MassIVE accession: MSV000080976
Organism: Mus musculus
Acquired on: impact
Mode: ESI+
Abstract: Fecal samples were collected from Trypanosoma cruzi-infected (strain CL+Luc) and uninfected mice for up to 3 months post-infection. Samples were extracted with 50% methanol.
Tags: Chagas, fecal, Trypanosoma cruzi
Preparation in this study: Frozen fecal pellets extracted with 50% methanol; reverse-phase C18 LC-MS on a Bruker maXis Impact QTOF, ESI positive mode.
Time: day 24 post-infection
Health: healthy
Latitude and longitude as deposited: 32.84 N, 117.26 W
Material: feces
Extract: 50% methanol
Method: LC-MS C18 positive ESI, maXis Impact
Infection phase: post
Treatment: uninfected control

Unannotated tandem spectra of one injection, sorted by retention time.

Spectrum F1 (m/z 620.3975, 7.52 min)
620.3960(100.0),584.3902(3.4),117.0952(3.2),584.8848(2.8),131.0748(2.3),175.1372(2.0),463.2477(1.9),591.3948(1.8),591.8953(1.8),157.1109(1.3),87.0484(1.3),289.1319(1.1),617.3409(1.1),103.0436(1.0),103.0812(1.0),371.2144(1.0),521.2969(1.0),580.3427(1.0),618.4099(1.0),584.8448(0.9),195.0088(0.8),233.1736(0.8),191.1008(0.8),291.2238(0.7),313.2058(0.7),133.0899(0.7),579.3378(0.7)

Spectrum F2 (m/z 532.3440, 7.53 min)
532.3428(100.0),496.3334(37.0),496.8347(23.3),497.3357(11.0),131.0756(5.7),230.1211(1.8),331.2133(1.8),117.0952(1.8),447.2985(1.6),345.1918(1.6),497.8326(1.4),313.2005(1.4),175.1383(1.3),461.2706(1.3),389.2417(1.2),201.1019(1.2)

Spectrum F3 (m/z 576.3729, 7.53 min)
576.3688(100.0),540.3602(6.1),540.8583(3.9),547.3680(2.7),433.2459(2.6),117.0959(2.0),131.0761(1.6),375.1977(1.2),175.1378(1.0),574.3738(1.0),103.0441(0.9),331.2162(0.8),541.3700(0.7),491.2799(0.7),549.3232(0.7),313.2774(0.7),233.1793(0.7),255.1663(0.7),157.1072(0.6)

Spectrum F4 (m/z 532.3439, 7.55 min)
532.3441(100.0),496.3329(43.4),496.8348(27.1),131.0753(8.2),497.3344(7.8),117.0965(2.1),497.8398(1.6),201.0997(1.4),103.0806(1.3)

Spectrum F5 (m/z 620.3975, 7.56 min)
620.3961(100.0),117.0954(4.4),131.0762(4.2),591.3909(3.4),584.8811(3.3),584.3857(2.9),175.1358(2.6),405.2109(2.1),591.8917(1.9),347.1745(1.7),463.2413(1.6),233.1790(1.5),617.4026(1.4),165.0952(1.4),186.1275(1.4),617.3615(1.2),157.1288(1.2),585.3768(1.2),521.2947(1.1),147.1223(1.1),447.2870(1.0),592.3989(1.0)

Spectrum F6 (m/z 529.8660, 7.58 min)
496.3327(100.0),496.8346(48.6),131.0746(14.0),497.3309(9.2),103.0816(5.5),117.0988(5.1),201.1005(5.1),327.1843(3.9),160.0613(3.1)

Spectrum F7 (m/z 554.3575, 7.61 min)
554.3555(100.0),525.3572(6.7),525.8515(2.9),518.3417(2.9),518.8476(2.3),117.0958(2.2),447.2546(1.8),145.0914(1.7),313.2052(1.6),331.2129(1.5),233.1815(1.4),313.2714(1.4),331.1743(1.4),551.3415(1.4),131.0741(1.1),133.0918(1.1),115.0799(1.1),505.2954(1.1),99.0841(1.0),175.1367(1.0),371.2047(1.0),389.2206(1.0)

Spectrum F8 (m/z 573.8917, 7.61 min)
547.3652(100.0),103.0438(53.5),117.0961(52.1),133.0907(52.1),571.3898(49.8),491.2868(49.5),276.0627(42.9),89.0631(42.6),570.8845(42.6),540.8727(38.7),177.1207(37.4),540.3610(34.4),547.8690(33.4),375.2087(33.1),131.0768(32.8),389.2562(31.5),433.2359(31.5),549.3419(27.5),219.1321(25.6)

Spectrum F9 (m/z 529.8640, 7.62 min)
496.3340(100.0),496.8319(52.9),497.3314(22.2),131.0759(18.5),117.0970(11.8),526.8351(7.8),175.1367(6.6),142.9421(6.5),103.0806(6.4),133.0926(6.2),89.0647(6.2)

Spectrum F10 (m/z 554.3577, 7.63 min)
554.3568(100.0),525.3541(3.0),518.3498(2.9),525.8528(2.4),117.0973(2.3),389.2140(2.0),447.2697(1.8),175.1361(1.8),89.0657(1.8),526.3516(1.6),505.3053(1.4),331.1778(1.4),117.0609(1.4),145.0909(1.2),389.2555(1.2),313.2746(1.2),552.3841(0.9),487.3247(0.8),371.2419(0.8),518.8480(0.8),313.1608(0.7),313.2037(0.7),87.0492(0.6),332.1854(0.6)

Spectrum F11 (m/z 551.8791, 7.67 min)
525.3530(100.0),117.0596(36.9),447.2587(33.3),389.2107(31.9),233.1799(25.4),518.3446(23.0),117.0960(22.2),525.8608(21.6),255.1586(21.3),313.2740(19.7),313.2041(19.3),184.0768(18.3),175.1380(17.2),505.3389(16.5),389.2645(16.3),550.3189(16.3),131.0737(15.6),505.3034(15.4),331.1774(14.0),506.3014(14.0),281.1534(13.5)

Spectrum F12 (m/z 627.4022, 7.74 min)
627.4033(100.0),117.0961(3.0),598.3990(2.5),361.1841(1.9),419.2284(1.8),591.3910(1.7),175.1386(1.6),477.2655(1.4),157.1096(1.4),233.1800(1.4),186.1290(1.4),591.8909(1.3),103.0444(1.2),535.3014(1.2),87.0514(1.1),447.2930(0.9),371.2410(0.9),593.3516(0.9),592.3961(0.9),598.9003(0.7),389.2553(0.7),313.2057(0.7),99.0849(0.7),255.1609(0.7),205.1092(0.7),335.1859(0.7),331.2122(0.6),115.0793(0.6),118.0993(0.6),131.0741(0.6),189.1147(0.6),317.1675(0.6)

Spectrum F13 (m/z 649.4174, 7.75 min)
649.4167(100.0),117.0961(3.6),471.3800(3.2),175.1373(2.8),521.3009(2.5),103.0455(2.1),463.2531(2.1),335.2573(1.9),313.2003(1.8),647.4661(1.8),620.9083(1.8),389.2555(1.8),613.4153(1.7),233.1790(1.7),157.1253(1.6),447.2983(1.6),405.2126(1.6),131.0755(1.6),505.3333(1.6),620.4136(1.5),115.0796(1.5),637.3759(1.5),87.0511(1.3),579.3351(1.3),613.9136(1.3),613.3752(1.2),289.1232(1.2),580.3466(1.2),99.0848(1.1),377.2166(1.0),372.2461(1.0),614.4071(1.0),647.4031(1.0),487.3261(0.9),353.2024(0.9),347.1719(0.8)

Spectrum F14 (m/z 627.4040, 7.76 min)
627.4030(100.0),117.0962(3.6),103.0447(2.3),175.1364(2.3),419.2257(2.2),361.1859(1.9),593.3497(1.8),535.3091(1.7),598.4045(1.6),313.2051(1.4),598.9053(1.4),233.1776(1.2),477.2643(1.2),447.2919(1.0),389.2475(1.0),205.1109(0.9),99.0863(0.8),591.3956(0.8),591.8917(0.8),87.0483(0.7),479.2802(0.7),335.1907(0.7),594.3588(0.7),303.1482(0.6),131.0778(0.6),429.2848(0.6),536.3176(0.6),599.4023(0.5),157.1290(0.5),478.2677(0.5)

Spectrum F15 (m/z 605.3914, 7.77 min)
605.3892(100.0),165.0959(4.1),576.3876(2.5),569.3802(2.3),175.1353(2.2),375.2005(2.2),117.0950(2.0),103.0445(1.9),433.2421(1.8),549.3264(1.5),569.8856(1.4),603.4147(1.4),570.3797(1.2),233.1783(1.2),161.0865(1.2),317.1609(1.1),99.0861(1.1),131.0763(1.0),602.0510(1.0),491.2849(1.0),576.8996(0.9),137.1118(0.9),603.3287(0.9),313.2050(0.9),186.1259(0.8),602.7067(0.8),87.0494(0.8),550.3333(0.8),492.2930(0.8),157.1265(0.7),259.1158(0.7),471.3400(0.7),603.3754(0.7),81.0359(0.7),447.2843(0.7),108.0902(0.6)

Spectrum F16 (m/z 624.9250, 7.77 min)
622.0276(100.0),621.4145(60.6),175.1366(52.7),117.0966(48.0),361.1810(37.3),621.9177(36.4),103.0457(33.3),623.0400(32.6),591.3961(28.3),593.3524(27.2),598.4034(25.0),419.2270(23.3),233.1820(20.8),420.2312(20.4),598.8975(20.3),535.3087(19.9),622.4189(19.3),477.2702(18.2),389.2587(16.3),303.1429(15.6),87.0490(14.9),99.0863(13.8),313.2028(13.1),147.0705(12.8),118.0994(11.8),623.3626(11.7),108.0917(11.5),505.3438(11.5),157.1278(11.3),599.4175(11.2),371.2395(10.7),205.1058(10.4),592.3871(10.4),177.1154(10.2),331.2120(10.2)

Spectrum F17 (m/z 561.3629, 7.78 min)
561.3629(100.0),525.3529(43.9),525.8553(28.3),526.3594(12.2),131.0759(8.2),526.8585(3.2),389.2526(2.9),117.0954(2.6),175.1355(2.6),447.2847(1.8),558.6846(1.7),559.3749(1.6),201.1013(1.6),519.3058(1.5),461.2657(1.5),403.2352(1.5),103.0811(1.4),501.2943(1.4)

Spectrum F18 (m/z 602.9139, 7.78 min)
117.0966(100.0),576.3913(49.6),233.1800(42.2),175.1372(39.2),165.0954(38.9),576.8897(33.3),491.2798(33.2),313.2028(30.0),103.0457(29.9),599.4013(29.5),433.2451(28.5),157.1269(26.3),569.8772(25.8),549.3239(22.1),375.2036(20.1),569.3811(20.1),599.8923(17.7),550.3281(15.7),389.2564(15.6),317.1626(15.2),179.1035(14.9),115.0788(14.7),390.2545(14.5),570.3803(14.5),429.2759(14.3),131.0753(14.0),331.2100(14.0),555.2968(13.9),255.1614(13.6),99.0848(13.5),505.3450(13.5),157.1053(12.9)

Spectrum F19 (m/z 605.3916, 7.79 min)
605.3901(100.0),117.0961(3.4),576.3867(2.7),165.0960(2.1),433.2404(1.9),103.0457(1.9),375.2016(1.8),175.1363(1.8),491.2834(1.7),389.2534(1.3),576.8924(1.3),602.3829(1.2),569.3787(1.2),569.8833(1.2),550.3253(1.1),603.4089(1.1),549.3293(1.1),233.1770(1.1),313.2031(1.0),179.1012(0.8),447.2961(0.7),317.1568(0.7),265.0475(0.6),376.2086(0.6),471.3495(0.6),157.1283(0.6),570.3875(0.6),131.0758(0.6),161.0869(0.6),214.0524(0.6),434.2428(0.6),87.0511(0.5),371.2388(0.5)

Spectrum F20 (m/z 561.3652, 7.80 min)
561.3646(100.0),525.3535(42.0),525.8544(27.7),526.3533(10.8),131.0742(6.3),558.0245(3.7),558.3622(3.6),117.0959(3.5),558.6919(2.8),447.2980(2.3),175.1380(2.1),103.0802(2.1),505.3366(1.8),331.2102(1.7),389.2534(1.6),559.3876(1.6),526.8569(1.6),403.2362(1.4),461.2840(1.4),201.0988(1.4),525.2402(1.3)

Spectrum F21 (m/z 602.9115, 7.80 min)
117.0968(100.0),599.4053(86.3),175.1377(75.1),233.1782(59.8),576.3855(59.8),576.8900(56.6),599.8981(54.9),433.2366(54.4),165.0981(49.0),313.2006(46.3),87.0504(45.1),549.3328(42.7),103.0441(41.0),375.2032(39.0),317.1613(36.1),491.2883(35.9),389.2533(33.9),429.2859(33.4),601.3645(31.7),157.1099(29.5),371.2436(25.4),569.8717(24.9),600.4021(24.9),577.3815(23.7),99.0864(23.4),115.0795(22.2),569.3801(21.7),545.3705(20.7),550.3236(20.5),255.1603(20.0),116.0823(19.8),572.8755(19.8)

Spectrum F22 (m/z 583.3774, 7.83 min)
583.3761(100.0),554.3718(3.2),117.0958(3.1),175.1390(2.8),547.3654(2.5),554.8752(2.2),505.3026(1.9),447.2644(1.8),157.1078(1.8),99.0856(1.5),233.1764(1.4),87.0508(1.4),131.0747(1.3),157.1267(1.3),389.2551(1.2),389.2173(1.2),528.3491(1.2),339.2932(1.2),563.3379(1.1),108.0901(1.1),547.8670(1.0),581.3598(0.9),340.2963(0.9),564.3467(0.8)

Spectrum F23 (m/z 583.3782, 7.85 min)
583.3774(100.0),554.3755(4.0),554.8803(2.7),117.0954(2.6),447.2556(2.3),175.1372(1.9),313.2052(1.9),117.0607(1.7),563.3456(1.6),145.0911(1.4),505.3046(1.3),555.3717(1.3),389.2467(1.2),547.3618(1.1),339.2965(1.0),389.2143(1.0),131.0760(0.9),99.0874(0.8),371.2336(0.7),487.3413(0.7),548.3688(0.7),233.1764(0.7),103.0801(0.6),255.1614(0.6),291.2139(0.6),331.1696(0.6)

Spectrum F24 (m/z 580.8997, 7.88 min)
554.8730(100.0),554.3718(91.7),117.0976(70.2),145.0919(63.6),447.2568(55.2),117.0594(46.9),175.1369(43.3),577.3875(43.3),505.2937(40.7),389.2157(37.3),389.2545(36.8),331.2086(33.4),545.3651(31.3),577.8835(30.8),131.0775(28.9),331.1775(25.9),563.3395(23.1),157.1108(22.7),99.0830(21.4),506.3234(20.6),390.2131(19.7),564.3458(19.1),561.3516(17.1),339.2957(16.5),233.1800(16.3),313.2040(16.3)

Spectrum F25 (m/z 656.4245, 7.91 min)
656.4243(100.0),620.4121(6.7),117.0967(5.0),175.1379(4.1),620.9178(3.1),131.0758(2.9),103.0433(2.2),255.1624(2.1),621.4200(2.0),103.0815(1.9),157.1300(1.7),205.1079(1.7),233.1794(1.7),627.9237(1.4),477.2607(1.3),419.2298(1.2)

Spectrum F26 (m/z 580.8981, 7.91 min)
554.3752(100.0),554.8863(91.1),389.2190(73.1),131.0771(49.2),175.1381(46.5),117.0945(45.2),577.3917(43.0),117.0619(36.5),99.0858(32.8),578.3839(24.2),447.3080(22.3),175.1000(21.5),447.2594(21.2),389.2602(20.7),577.8842(20.7),145.0900(20.4)

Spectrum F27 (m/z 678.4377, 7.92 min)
678.4375(100.0),117.0953(5.3),175.1370(4.5),233.1778(3.9),642.4248(2.8),131.0754(2.4),447.2911(2.1),649.4401(1.9),103.0462(1.8),313.2063(1.8),157.1280(1.7),637.3766(1.7),347.1728(1.6),405.2107(1.5),157.1042(1.4),579.3348(1.4),389.2526(1.4),463.2527(1.4),642.9312(1.4),649.9367(1.3),675.4423(1.2),650.4520(1.2),521.2943(1.1),87.0495(1.1),81.0369(1.1),108.0907(1.1),177.1231(1.0),621.4150(0.9),115.0780(0.9),331.2122(0.9),638.3790(0.8),371.2361(0.8)

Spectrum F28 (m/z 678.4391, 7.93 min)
678.4367(100.0),117.0958(6.1),463.2535(3.3),175.1371(2.8),233.1765(2.1),103.0446(2.1),347.1689(2.0),157.1273(1.8),637.3831(1.7),405.2116(1.7),649.9410(1.7),371.2434(1.6),87.0514(1.5),99.0855(1.5),649.4278(1.4),313.2023(1.4),131.0748(1.4),157.1093(1.3),331.2140(1.3),389.2529(1.2),642.9217(1.2),505.3306(1.2),579.3315(1.1),255.1598(1.1),642.4244(1.1),118.0965(1.1),165.0880(0.9),675.4325(0.8),675.7562(0.8),108.0880(0.7),163.0996(0.7),101.1012(0.7),643.4232(0.7)

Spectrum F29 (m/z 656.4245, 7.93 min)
656.4241(100.0),175.1382(3.9),117.0947(3.2),157.1282(2.2),620.4118(2.1),131.0759(2.1),535.3095(1.8),621.4073(1.7),389.2552(1.4),103.0441(1.4),419.2292(1.4),627.4232(1.4),361.1882(1.3),477.2737(1.3),81.0381(1.3),133.0904(1.2),99.0860(1.1),108.0919(1.0),620.9199(1.0),313.2025(1.0),205.1132(0.9),371.2485(0.9),157.1049(0.9),147.0683(0.9),233.1786(0.8),653.3914(0.8),651.3898(0.8),331.2058(0.8),654.7273(0.8),447.2903(0.8),186.1368(0.7),593.3483(0.7)

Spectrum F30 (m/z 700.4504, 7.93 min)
700.4514(100.0),117.0959(7.0),186.1290(3.1),175.1388(2.9),681.4017(2.4),157.1065(2.4),565.3236(2.3),157.1273(2.2),623.3616(2.0),255.1590(2.0),333.1563(2.0),87.0502(1.9),233.1789(1.8),99.0867(1.7),371.2446(1.7),391.1945(1.7),103.0443(1.6),671.4496(1.6),133.0900(1.6),115.0802(1.6),89.0657(1.5),331.2101(1.4),313.2002(1.4),449.2392(1.4),664.4097(1.3),624.3625(1.2),131.0771(1.1),177.1160(1.1),505.3333(1.1),507.2801(1.1),447.2884(1.1),698.8899(1.0),697.4153(1.0),176.1392(0.9),664.4496(0.9),682.4047(0.9)

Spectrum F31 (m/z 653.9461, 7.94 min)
117.0965(100.0),175.1358(62.6),627.4232(36.0),535.3196(34.0),650.4371(33.6),651.3921(31.9),620.9072(31.8),131.0756(31.5),477.2720(31.2),361.1870(30.8),233.1786(30.7),108.0921(30.1),389.2548(29.1),593.3487(25.5),205.1093(25.1),313.2011(23.8),419.2295(23.8),115.0806(21.1),650.9191(18.2),596.3840(17.8),620.4137(16.8),505.3387(16.0),545.3654(15.8),595.3607(15.4),103.0445(14.8),157.1276(14.4),331.2093(13.3),99.0821(12.7),255.1624(11.2),263.1501(11.2)

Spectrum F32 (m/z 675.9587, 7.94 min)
672.4503(100.0),175.1375(57.9),117.0968(56.9),672.9507(33.2),637.3751(27.0),103.0456(25.7),133.0903(25.1),233.1788(24.0),463.2544(23.4),157.1084(19.8),313.2011(18.8),649.4350(18.2),579.3347(17.2),87.0508(16.4),186.1309(16.2),521.2960(16.0),389.2531(14.9),405.2084(13.0),642.9373(12.0),331.2131(11.6),649.9373(11.6),371.2440(11.5),580.3397(11.1),447.2948(10.1),347.1750(10.0),137.1124(9.3),673.4247(9.3),621.4147(9.2),255.1598(9.0),563.3644(9.0),389.2191(8.8),642.4336(8.7),390.2605(8.6)

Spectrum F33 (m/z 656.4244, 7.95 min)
656.4241(100.0),175.1378(4.1),117.0956(3.9),593.3541(2.2),477.2717(2.0),103.0444(2.0),627.4224(2.0),389.2547(1.9),419.2285(1.9),651.3935(1.8),361.1816(1.7),186.1302(1.5),233.1778(1.4),535.3113(1.4),313.2018(1.4),628.4232(1.3),331.2112(1.3),627.9227(1.2),87.0501(1.1),447.2958(1.0),157.1272(1.0),131.0758(1.0),81.0372(1.0),255.1608(0.9),205.1096(0.8),478.2713(0.7),536.3105(0.7),157.1093(0.7),420.2289(0.7),652.3915(0.7),621.4164(0.7),172.0952(0.6),505.3454(0.6),653.3959(0.6),620.9178(0.6),594.3528(0.6)

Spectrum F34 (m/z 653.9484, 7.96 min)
117.0961(100.0),175.1380(79.4),233.1789(51.2),477.2694(50.9),650.4443(48.2),535.3110(41.9),627.4269(38.8),103.0452(34.2),651.4011(34.2),593.3511(33.3),186.1280(31.7),389.2489(30.5),361.1901(27.9),99.0873(26.8),419.2240(25.7),131.0742(24.2),313.1999(23.8),343.1768(23.4),627.9253(20.7),652.3944(20.4),115.0799(18.4),331.2096(17.0),108.0927(16.7),87.0500(16.6),447.2889(16.6),650.9354(16.3),165.0929(16.1),147.0715(15.2),137.1153(15.0),291.2185(14.4),157.1045(12.9),420.2242(12.7)

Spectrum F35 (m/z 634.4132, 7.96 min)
634.4105(100.0),117.0953(5.7),175.1374(3.9),605.4081(2.6),433.2485(2.5),103.0441(2.4),337.2401(1.9),491.2837(1.8),131.0766(1.8),375.2066(1.6),607.3748(1.5),233.1800(1.5),631.4571(1.4),549.3192(1.3),389.2543(1.3),87.0504(1.3),331.2078(1.2),598.4084(1.2),317.1605(1.2),353.2290(1.1),313.1984(1.1),605.9174(1.0),186.1273(0.9),99.0857(0.9),608.3695(0.8),108.0934(0.8),631.4127(0.8),255.1553(0.7),599.4145(0.7),551.3397(0.7)

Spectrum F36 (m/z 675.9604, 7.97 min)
672.4518(100.0),672.9496(54.2),117.0956(43.7),649.4319(28.3),103.0442(22.6),347.1728(22.4),157.1096(20.7),579.3336(20.4),233.1791(19.8),521.2906(16.9),175.1355(16.3),671.9568(16.2),99.0890(14.6),649.9400(14.2),673.4499(13.8),87.0510(13.5),463.2480(13.1),637.4053(12.1),405.2154(11.9),642.4223(10.8),291.2141(10.3),186.1279(10.0),255.1613(9.5),289.1276(9.2),545.3688(9.1),371.2410(9.0),673.3865(8.8),249.1405(8.7),389.2569(8.7),447.2960(8.5),108.0926(8.2),103.0775(8.1),133.0863(7.9),89.0678(7.6),177.1181(7.6),638.3821(7.2)

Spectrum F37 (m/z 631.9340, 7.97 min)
117.0968(100.0),175.1371(75.0),103.0440(46.7),157.1065(40.9),605.4102(35.5),389.2589(34.0),549.3235(33.7),598.4099(33.7),87.0485(31.4),313.2013(31.2),433.2423(31.2),375.1993(28.6),607.3698(28.0),133.0923(27.2),157.1263(26.3),628.4218(25.2),605.9163(24.5),108.0905(24.2),99.0874(23.9),89.0632(22.6),233.1747(20.9),606.4138(20.8),317.1620(20.6),630.3603(19.8),255.1637(19.6),628.9071(19.6),131.0751(18.3),161.0852(18.3),550.3274(18.3),331.2088(17.8),598.9036(17.5),608.3713(17.3),491.2869(15.9),629.4300(15.6)

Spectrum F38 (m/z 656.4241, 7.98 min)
656.4238(100.0),117.0964(3.0),175.1387(2.9),627.4221(2.3),535.3083(2.2),477.2680(1.9),593.3525(1.7),651.3932(1.7),419.2256(1.6),361.1909(1.5),103.0441(1.4),99.0857(1.4),233.1795(1.2),627.9188(1.2),157.1265(1.2),447.2976(1.2),313.2012(1.1),371.2395(1.1),157.1069(1.0),255.1596(0.8),545.3613(0.8),147.0698(0.7),420.2297(0.7),478.2733(0.7),87.0495(0.7),652.3984(0.7),389.2477(0.7),131.0765(0.6),205.1132(0.6),536.3163(0.6),390.2553(0.6),620.9076(0.6),653.3820(0.6),81.0395(0.5)

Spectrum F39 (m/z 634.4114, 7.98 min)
634.4100(100.0),117.0969(3.5),175.1373(3.4),549.3260(2.7),491.2839(2.3),605.4088(2.0),375.2011(1.9),433.2428(1.9),607.3701(1.8),233.1782(1.8),103.0447(1.7),157.1243(1.6),87.0497(1.5),389.2519(1.3),605.9189(1.2),371.2368(1.2),99.0861(1.1),317.1559(1.0),631.4588(1.0),447.2970(0.9),313.2037(0.8),186.1250(0.7),434.2451(0.7),331.2096(0.7),545.3594(0.6),550.3257(0.6),357.1884(0.6),131.0745(0.6),337.2376(0.6),255.1635(0.6),429.2925(0.5)

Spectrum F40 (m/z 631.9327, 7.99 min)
117.0964(100.0),175.1375(94.5),103.0437(78.3),375.2028(70.3),628.4166(58.6),607.3708(57.9),605.9093(56.0),433.2437(51.5),313.1989(48.0),389.2524(46.0),491.2849(42.9),447.2955(36.7),233.1786(36.1),353.2326(35.2),628.9280(35.2),157.1082(32.8),549.3292(32.3),317.1636(31.2),605.4044(30.3),161.0847(28.8),255.1597(27.9),115.0808(27.7),118.0973(25.7),629.4308(24.6),133.0910(24.3),131.0741(23.5),606.4114(22.4),108.0892(22.3),331.2174(21.2),291.2197(20.4),429.2829(20.4),434.2498(18.8),99.0866(18.2),630.3749(16.4)
